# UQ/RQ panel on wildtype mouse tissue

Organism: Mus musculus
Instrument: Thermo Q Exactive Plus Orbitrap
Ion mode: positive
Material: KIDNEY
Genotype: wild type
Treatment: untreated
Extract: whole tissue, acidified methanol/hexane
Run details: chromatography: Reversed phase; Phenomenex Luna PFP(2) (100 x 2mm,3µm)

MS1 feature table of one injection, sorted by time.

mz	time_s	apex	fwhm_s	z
925.739	578	3.5e4	2	-
915.690	578	3.5e4	20	-
939.731	578	3.4e4	4	-
701.405	578	3.3e4	15	-
899.747	578	2.7e4	10	-
945.726	578	2.7e4	3	1
881.639	578	2.7e4	5	-
905.640	578	2.5e4	3	-
632.648	578	2.4e4	5	-
931.682	578	2.3e4	7	1
630.621	578	2.3e4	8	-
841.683	578	2.3e4	4	-
729.409	578	2.2e4	5	-
928.755	578	2.1e4	1	-
811.579	578	2.0e4	2	-
914.732	578	2.0e4	3	-
863.626	578	2.0e4	3	-
813.623	578	1.8e4	2	-
839.646	578	1.7e4	1	-
727.463	578	1.9e4	5	-
732.552	578	1.8e4	5	-
661.503	579	2.2e4	2	-
788.626	579	2.1e4	13	-
907.674	579	5.8e4	18	1
937.713	579	4.9e4	15	-
868.699	579	4.5e4	12	-
913.715	579	4.2e4	43	-
925.755	579	3.2e4	3	-
927.746	579	2.6e4	1	-
841.675	579	2.6e4	2	-
872.751	579	2.5e4	3	-
944.716	579	2.5e4	4	-
889.663	579	2.2e4	7	-
969.738	579	2.0e4	3	-
839.629	579	2.0e4	2	-
879.623	579	1.9e4	2	-
775.576	579	1.9e4	3	-
887.703	579	1.7e4	3	-
677.483	579	1.7e4	8	-
810.560	579	1.7e4	2	-
610.633	580	4.8e4	2	-
810.570	580	2.3e4	4	-
638.616	580	1.9e4	2	-
914.733	580	1.7e4	3	-
814.570	580	1.8e4	1	-
689.526	580	1.7e4	9	-
934.713	581	1.9e4	1	-
731.482	581	1.8e4	7	-
753.510	581	1.8e4	2	-
790.547	581	1.8e4	2	-
610.617	581	4.7e4	2	-
941.710	581	2.3e4	2	-
931.685	581	1.8e4	1	-
638.641	581	1.9e4	1	-
660.494	581	2.2e4	19	-
686.545	581	1.8e4	7	-
661.506	581	1.8e4	1	-
616.587	582	5.4e4	74	1
828.567	582	4.8e4	1	-
704.522	582	2.3e4	1	-
939.743	582	2.3e4	1	-
669.422	582	1.9e4	18	-
608.388	582	3.8e4	1	-
840.580	582	2.3e4	1	-
872.752	582	2.0e4	1	-
787.485	582	6.2e4	1	-
760.485	582	4.7e4	1	-
799.542	582	2.5e4	2	-
832.606	582	3.3e4	2	-
751.536	582	2.9e4	4	-
601.518	582	2.3e4	3	-
642.374	582	1.9e4	3	-
693.462	582	1.7e4	1	-
988.387	582	4.4e4	1	1
913.456	582	4.0e4	1	-
801.469	582	3.6e4	1	-
747.513	582	3.0e4	1	-
804.572	582	2.9e4	2	-
632.512	582	2.7e4	5	-
853.453	582	2.6e4	1	-
900.758	582	2.6e4	3	-
625.389	582	2.0e4	3	-
772.239	582	1.9e4	1	-
794.001	582	1.8e4	2	-
833.441	582	6.7e4	3	-
909.495	582	6.2e4	1	-
885.477	582	5.6e4	2	1
724.537	582	5.4e4	1	-
875.449	582	5.3e4	3	-
834.456	582	4.2e4	3	-
960.321	582	4.2e4	2	-
988.372	582	4.1e4	2	1
914.452	582	3.9e4	3	-
816.595	582	3.8e4	1	-
813.649	582	3.8e4	2	-
844.457	582	3.7e4	2	-
836.630	582	3.7e4	1	-
763.500	582	3.7e4	6	-
967.366	582	3.7e4	3	-
884.443	582	3.0e4	1	-
